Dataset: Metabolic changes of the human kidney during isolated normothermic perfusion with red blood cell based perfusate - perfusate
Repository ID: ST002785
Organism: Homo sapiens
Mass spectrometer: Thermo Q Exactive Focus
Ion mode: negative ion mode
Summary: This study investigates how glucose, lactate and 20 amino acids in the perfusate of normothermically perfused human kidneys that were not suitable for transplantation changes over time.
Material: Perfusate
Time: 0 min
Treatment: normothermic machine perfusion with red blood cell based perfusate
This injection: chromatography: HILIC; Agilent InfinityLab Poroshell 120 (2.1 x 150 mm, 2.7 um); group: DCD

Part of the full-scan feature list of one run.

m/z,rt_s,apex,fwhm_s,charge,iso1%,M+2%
197.060,19,2.7e5,1,-,-,-
289.087,19,2.2e5,1,-,-,-
138.019,19,2.1e5,11,-,-,-
661.611,19,2.1e5,1,-,-,-
397.108,19,2.0e5,1,-,-,-
381.113,19,2.0e5,1,-,-,-
662.611,19,1.7e5,1,-,-,-
227.071,19,1.7e5,1,-,-,-
261.819,19,1.6e5,2,-,-,-
264.821,19,1.4e5,2,-,-,-
361.743,19,1.4e5,1,-,-,-
243.066,19,1.4e5,1,-,-,-
261.839,19,1.3e5,1,-,-,-
356.744,19,1.2e5,1,-,-,-
149.060,19,1.2e5,1,-,-,-
183.004,19,1.1e5,1,-,-,-
100.933,19,1.1e5,2,-,-,-
337.905,19,9.1e4,1,-,-,-
165.055,19,9.1e4,1,-,-,-
456.670,19,8.7e4,2,-,-,-
186.925,19,8.3e4,1,-,-,-
315.771,19,7.9e4,1,-,-,-
201.056,19,7.8e4,1,-,-,-
458.669,19,7.2e4,2,-,-,-
264.968,19,6.5e4,2,-,-,-
239.059,19,6.2e4,2,-,-,-
100.926,19,6.1e4,4,-,-,-
199.076,19,6.0e4,1,-,-,-
150.056,19,5.9e4,2,-,-,-
164.071,19,5.7e4,4,-,-,-
512.641,19,5.1e4,2,-,-,-
215.074,19,5.0e4,17,-,-,-
113.926,19,4.5e4,4,-,-,-
436.692,19,4.5e4,4,-,-,-
297.243,19,4.0e4,7,-,-,-
319.776,19,2.8e5,3,-,-,-
259.819,19,2.7e5,2,-,-,-
501.626,19,2.6e5,2,1,26,-
616.554,19,2.6e5,2,-,-,-
260.818,19,2.6e5,2,-,-,-
108.423,19,2.5e5,3,-,-,-
215.846,19,2.3e5,4,-,-,-
256.820,19,2.1e5,1,-,-,-
497.632,19,2.0e5,2,1,53,-
219.175,19,2.0e5,12,-,-,-
203.904,19,2.0e5,3,-,-,-
438.686,19,1.9e5,4,1,43,-
206.906,19,1.9e5,3,-,-,-
415.696,19,1.9e5,2,-,-,-
617.554,19,1.9e5,1,1,54,-
338.760,19,1.9e5,5,1,35,-
334.745,19,1.8e5,4,-,-,-
503.939,19,1.8e5,5,-,-,-
462.668,19,1.8e5,1,1,29,39
362.743,19,1.8e5,2,1,27,41
360.742,19,1.7e5,1,-,-,-
312.790,19,1.7e5,3,-,-,-
259.864,19,1.6e5,2,-,-,-
360.785,19,1.6e5,1,-,-,-
200.851,19,1.5e5,3,-,-,-
200.903,19,1.5e5,3,-,-,-
697.480,19,1.4e5,2,1,60,-
359.743,19,1.4e5,1,-,-,-
261.860,19,1.4e5,2,-,-,-
799.398,19,1.4e5,1,-,-,-
258.818,19,1.3e5,2,-,-,-
125.900,19,1.3e5,3,-,-,-
138.890,19,1.2e5,7,-,-,-
300.979,19,1.1e5,1,-,-,-
460.668,19,1.1e5,1,-,-,-
257.846,19,1.0e5,6,-,-,-
412.715,19,9.8e4,2,-,-,-
238.913,19,9.6e4,12,-,-,-
198.931,19,9.4e4,5,-,-,-
459.669,19,9.2e4,2,-,-,-
358.743,19,8.9e4,2,-,-,-
106.926,19,8.8e4,3,-,-,-
538.611,19,8.7e4,3,1,45,-
801.398,19,8.5e4,1,-,-,-
187.051,19,8.2e4,4,-,-,-
597.556,19,8.2e4,2,1,46,-
233.825,19,8.0e4,4,-,-,-
461.669,19,7.9e4,2,-,-,-
200.858,19,7.7e4,2,-,-,-
141.923,19,7.7e4,2,-,-,-
614.559,19,7.3e4,2,1,61,-
442.700,19,6.9e4,2,-,-,-
562.594,19,6.8e4,2,-,-,-
642.551,19,6.4e4,1,-,-,-
142.925,19,6.3e4,5,-,-,-
560.594,19,6.0e4,1,-,-,-
254.852,19,5.7e4,2,-,-,-
662.518,19,5.6e4,2,-,-,-
155.046,19,5.6e4,2,-,-,-
197.856,19,5.5e4,2,-,-,-
297.781,19,5.3e4,2,-,-,-
395.712,19,5.0e4,2,-,-,-
177.055,19,4.9e4,2,-,-,-
798.403,19,4.8e4,2,-,-,-
225.854,19,4.8e4,3,-,-,-
638.535,19,4.5e4,3,-,-,-
140.932,19,4.1e4,2,-,-,-
166.914,19,4.1e4,2,-,-,-
263.818,19,3.7e4,2,-,-,-
759.155,19,3.1e4,3,-,-,-
402.020,19,3.1e4,4,-,-,-
660.519,19,2.9e4,2,-,-,-
238.815,20,1.1e5,4,-,-,-
336.742,20,7.6e4,4,-,-,-
333.131,20,6.8e4,7,-,-,-
74.033,20,6.5e4,74,-,-,-
585.853,20,4.3e4,5,-,-,-
147.056,20,3.5e4,16,-,-,-
222.107,20,3.2e4,36,-,-,-
175.124,20,7.7e4,73,-,-,-
138.910,20,7.4e4,9,-,-,-
315.254,20,4.5e4,7,-,-,-
127.897,20,4.4e4,4,-,-,-
149.944,20,3.8e4,6,-,-,-
147.946,20,9.5e4,5,-,-,-
335.745,20,5.4e4,4,-,-,-
520.678,20,4.4e4,5,-,-,-
258.864,21,5.7e4,9,-,-,-
156.944,21,9.3e4,7,-,-,-
108.923,21,3.3e4,5,-,-,-
156.005,21,8.7e4,76,-,-,-
194.093,21,5.3e4,70,-,-,-
122.025,21,3.7e4,5,-,-,-
224.104,21,3.3e4,59,-,-,-
134.936,21,3.0e4,10,-,-,-
116.961,22,1.5e5,3,-,-,-
116.010,22,6.8e4,75,-,-,-
96.986,22,8.5e4,4,-,-,-
416.815,22,7.9e4,8,-,-,-
392.762,22,5.7e4,5,-,-,-
209.129,22,5.0e4,11,-,-,-
281.983,22,3.5e4,5,-,-,-
357.864,22,3.0e4,5,-,-,-
221.104,22,2.0e5,72,-,-,-
476.671,22,3.9e4,4,1,42,-
156.103,22,3.5e4,30,-,-,-
156.921,23,1.4e5,15,-,-,-
162.934,23,3.4e4,6,-,-,-
158.956,23,9.0e4,71,-,-,-
161.935,23,1.5e5,12,1,15,-
162.931,23,6.4e4,10,-,-,-
215.138,23,5.4e4,71,-,-,-
420.752,23,4.4e4,6,-,-,-
76.970,24,6.0e4,75,-,-,-
297.828,24,3.0e4,10,-,-,-
96.986,24,7.8e4,17,-,-,-
192.078,24,4.2e4,69,-,-,-
200.911,24,3.7e4,14,-,-,-
175.099,24,3.0e4,65,-,-,-
292.836,24,1.9e5,11,1,18,-
125.900,24,4.9e4,6,-,-,-
210.088,25,1.5e5,71,-,-,-
334.797,25,8.3e4,19,-,-,-
87.045,25,2.2e5,49,-,-,-
152.035,25,1.6e5,26,-,-,-
112.001,25,3.6e4,16,-,-,-
125.900,26,5.0e4,9,-,-,-
316.890,26,1.6e5,19,1,23,-
339.796,26,7.1e4,22,-,-,-
336.795,26,6.3e4,18,-,-,-
174.887,26,3.8e4,22,-,-,-
338.795,27,1.1e5,21,-,-,-
340.795,27,1.5e5,18,1,18,39
337.796,27,9.1e4,21,-,-,-
221.874,27,5.6e4,13,-,-,-
116.963,28,3.3e4,3,-,-,-
223.872,28,3.9e4,18,-,-,-
116.895,28,3.1e4,7,-,-,-
162.982,28,5.2e4,70,-,-,-
118.004,28,4.1e4,42,-,-,-
151.043,28,4.1e4,61,-,-,-
394.867,29,8.1e4,17,-,-,-
315.893,29,4.1e4,18,-,-,-
264.944,30,3.9e4,17,-,-,-
194.856,30,5.9e4,47,-,-,-
196.853,32,5.5e4,47,-,-,-
143.915,32,5.2e4,48,-,-,-
99.926,34,3.1e4,3,-,-,-
157.006,36,5.1e4,69,-,-,-
237.871,38,1.0e5,42,-,-,-
238.870,38,9.9e4,46,-,-,-
236.870,38,5.6e4,41,-,-,-
125.900,38,3.3e4,8,-,-,-
272.883,39,4.8e4,41,-,-,-
240.871,39,1.4e5,41,-,-,-
239.871,39,5.7e4,44,-,-,-
196.903,40,1.0e5,64,-,-,-
242.873,40,5.8e4,42,-,-,-
234.872,40,8.8e4,42,-,-,-
100.985,40,5.0e4,63,-,-,-
192.911,42,1.3e5,64,-,-,-
83.033,43,9.7e4,72,-,-,-
120.035,43,7.2e4,70,-,-,-
125.900,43,3.4e4,15,-,-,-
95.980,45,7.7e4,73,-,-,-
276.931,48,5.0e4,57,-,-,-
235.953,49,3.1e4,43,-,-,-
98.967,54,4.6e4,65,-,-,-
196.910,57,3.6e4,38,-,-,-
125.900,57,3.5e4,8,-,-,-
198.954,58,3.7e4,57,-,-,-
214.047,59,3.6e4,49,-,-,-
371.055,60,3.8e4,47,-,-,-
157.976,60,3.4e4,49,-,-,-
140.986,61,5.7e4,68,-,-,-
194.940,61,3.0e4,54,-,-,-
172.958,62,2.6e5,82,-,-,-
433.141,62,3.8e4,4,1,38,-
217.878,62,3.4e4,47,-,-,-
134.973,62,8.3e4,62,-,-,-
364.056,63,3.2e4,60,-,-,-
96.986,64,8.4e4,28,-,-,-
136.863,65,7.3e4,38,-,-,-
293.179,66,2.5e5,3,1,13,-
204.981,66,1.0e5,4,-,-,-
222.077,66,6.5e4,3,-,-,-
337.205,66,4.2e4,4,-,-,-
197.020,66,3.6e4,7,-,-,-
309.174,67,2.4e5,3,1,16,-
134.865,67,2.2e5,35,-,-,-
339.199,68,2.2e5,5,1,23,-
353.200,68,1.0e5,4,1,17,-
206.929,68,9.0e4,4,-,-,-
208.926,68,5.7e4,4,-,-,-
190.859,68,3.6e4,49,-,-,-
156.912,68,3.1e4,58,-,-,-
183.005,69,6.1e4,4,-,-,-
397.226,70,3.2e4,5,-,-,-
297.153,70,1.4e5,5,1,18,-
182.009,70,1.2e5,4,-,-,-
172.991,70,4.7e4,4,-,-,-
367.158,71,3.6e4,4,-,-,-
172.025,72,6.3e4,3,-,-,-
315.136,72,3.6e4,4,-,-,-
369.174,72,4.8e4,4,-,-,-
245.895,72,1.7e5,61,-,-,-
178.880,73,1.1e5,3,-,-,-
179.918,73,8.1e4,4,-,-,-
146.908,73,6.0e4,5,-,-,-
180.879,73,4.2e4,3,-,-,-
181.917,73,3.7e4,5,-,-,-
695.310,74,2.1e5,17,1,40,10
96.986,74,6.9e4,2,-,-,-
238.077,75,1.9e5,5,2,28,-
91.022,75,8.7e4,3,-,-,-
371.120,75,7.4e4,16,1,26,-
415.146,75,4.1e4,14,-,-,-
101.981,76,5.3e4,62,-,-,-
431.087,76,2.7e5,16,1,29,-
222.113,76,3.1e4,3,-,-,-
191.858,76,3.0e4,17,-,-,-
152.939,76,2.9e4,50,-,-,-
446.085,77,7.5e4,17,-,-,-
357.068,77,6.7e4,15,-,-,-
233.155,77,1.5e5,21,-,-,-
257.939,77,8.7e4,70,-,-,-
388.155,77,4.9e4,4,-,-,-
265.181,77,3.4e4,12,-,-,-
433.102,77,3.0e4,5,-,-,-
91.022,78,2.6e5,15,-,-,-
367.212,78,1.0e5,5,1,29,-
253.075,78,5.0e4,15,-,-,-
317.071,78,4.1e4,5,-,-,-
376.074,78,3.8e4,4,-,-,-
526.091,78,2.9e4,4,-,-,-
373.099,78,4.6e4,5,-,-,-
219.139,78,2.9e4,3,-,-,-
194.082,78,1.1e5,5,-,-,-
188.002,78,3.7e4,4,-,-,-
452.072,79,5.9e4,5,1,29,-
196.025,79,3.3e4,5,-,-,-
373.063,79,8.5e4,17,-,-,-
418.325,80,3.9e4,10,-,-,-
344.037,80,3.5e4,57,-,-,-
259.936,80,2.9e4,66,-,-,-
299.081,80,2.4e5,5,-,-,-
285.065,80,8.8e4,4,-,-,-
389.290,80,2.5e5,11,1,25,-
176.983,80,1.1e5,85,-,-,-
152.986,80,6.2e4,3,-,-,-
141.011,81,2.0e5,10,1,8,36
179.071,81,5.1e4,11,-,-,-
213.124,82,1.5e5,8,-,-,-
181.992,83,4.8e4,4,-,-,-
126.905,84,5.1e4,95,-,-,-
154.947,85,3.4e4,67,-,-,-
226.061,85,2.1e5,6,1,15,-
242.176,85,1.5e5,13,1,16,-
270.088,85,4.9e4,18,-,-,-
331.264,85,4.2e4,5,-,-,-
165.837,85,3.5e4,11,-,-,-
417.322,85,1.4e5,12,-,-,-
211.046,85,1.1e5,7,-,-,-
172.025,85,3.7e4,7,-,-,-
153.992,85,3.1e4,26,-,-,-
395.389,86,3.3e4,8,-,-,-
327.233,87,2.3e5,5,1,21,-
146.025,87,8.5e4,72,-,-,-
144.045,87,7.3e4,6,-,-,-
180.879,87,3.0e4,7,-,-,-
302.220,88,2.1e5,5,-,-,-
213.964,88,3.8e4,14,-,-,-
409.368,88,3.7e4,3,-,-,-
305.239,88,3.6e4,2,-,-,-
145.077,88,1.4e5,72,-,-,-
319.152,88,6.3e4,71,-,-,-
172.991,88,3.7e4,10,-,-,-
127.076,88,3.6e4,9,-,-,-
187.007,88,1.7e5,13,-,-,-
119.947,88,7.8e4,52,-,-,-
246.075,88,7.6e4,2,-,-,-
150.075,88,6.4e4,16,-,-,-
235.120,88,6.2e4,75,-,-,-
189.861,88,4.4e4,18,-,-,-
339.326,88,4.1e4,4,-,-,-
188.986,89,1.9e5,21,-,-,-
375.221,89,1.7e5,3,-,-,-
151.040,89,1.2e5,10,-,-,-
207.139,89,1.1e5,13,-,-,-
96.986,89,1.1e5,18,-,-,-
307.264,89,1.1e5,5,-,-,-
169.050,89,8.5e4,13,-,-,-
411.384,89,7.6e4,5,-,-,-
125.061,89,6.5e4,11,-,-,-
397.368,89,6.4e4,5,-,-,-
167.044,89,5.6e4,7,-,-,-
363.252,89,5.1e4,4,-,-,-
383.189,89,5.1e4,3,-,-,-
141.067,89,4.5e4,10,-,-,-
367.358,89,4.4e4,7,-,-,-
304.034,89,4.3e4,4,-,-,-
298.046,89,2.2e5,17,-,-,-
305.248,89,2.0e5,5,1,23,-
445.085,89,2.0e5,17,-,-,-
311.295,89,1.9e5,5,1,32,-
377.236,89,1.7e5,4,-,-,-
309.280,89,1.7e5,5,-,-,-
318.228,89,1.7e5,3,-,-,-
169.834,89,1.5e5,64,-,-,-
329.269,89,1.5e5,4,-,-,-
341.269,89,1.5e5,3,-,-,-
454.052,89,1.4e5,2,-,-,-
286.202,89,1.4e5,4,-,-,-
421.281,89,1.4e5,2,-,-,-
449.043,89,1.0e5,3,-,-,-
521.083,89,9.8e4,7,-,-,-
239.024,89,9.4e4,8,-,-,-
539.504,89,9.4e4,1,-,-,-
365.267,89,9.0e4,4,-,-,-
329.248,89,8.9e4,6,-,-,-
431.033,89,8.6e4,4,-,-,-
449.312,89,7.5e4,2,-,-,-
325.238,89,7.4e4,3,-,-,-
361.236,89,6.9e4,3,-,-,-
343.266,89,6.8e4,4,-,-,-
150.009,89,6.3e4,12,-,-,-
357.937,89,6.2e4,58,-,-,-
282.994,89,6.1e4,3,-,-,-
441.395,89,6.0e4,2,-,-,-
341.250,89,6.0e4,2,-,-,-
339.254,89,5.8e4,2,-,-,-
353.013,89,5.2e4,2,-,-,-
535.472,89,5.1e4,2,-,-,-
320.029,89,5.0e4,2,-,-,-
447.296,89,4.7e4,2,-,-,-
232.059,89,4.3e4,5,-,-,-
150.002,89,4.3e4,7,-,-,-
272.883,89,4.2e4,2,-,-,-
156.012,89,4.1e4,68,-,-,-
380.032,89,2.5e5,3,1,27,-
301.238,89,2.4e5,3,1,26,-
375.024,89,2.3e5,3,-,-,-
389.076,89,2.2e5,4,1,25,28
245.895,89,2.2e5,3,-,-,-
337.236,89,1.7e5,3,-,-,-
387.097,89,1.7e5,5,1,29,-
359.047,89,1.6e5,6,-,-,-
349.352,89,1.6e5,2,-,-,-
511.474,89,1.5e5,2,-,-,-
169.087,89,1.4e5,14,-,-,-
187.097,89,1.3e5,3,-,-,-
301.060,89,1.2e5,7,-,-,-
433.012,89,1.2e5,3,-,-,-
538.642,89,1.1e5,1,-,-,-
242.038,89,1.1e5,6,-,-,-
181.036,89,1.0e5,7,-,-,-
317.037,89,9.1e4,2,-,-,-
507.031,89,8.9e4,3,-,-,-
131.061,89,8.8e4,2,-,-,-
434.991,89,8.3e4,1,-,-,-
218.876,89,7.7e4,2,-,-,-
250.145,89,7.4e4,29,-,-,-
302.005,89,7.3e4,3,-,-,-
275.202,89,7.1e4,1,-,-,-
267.054,89,6.9e4,17,-,-,-
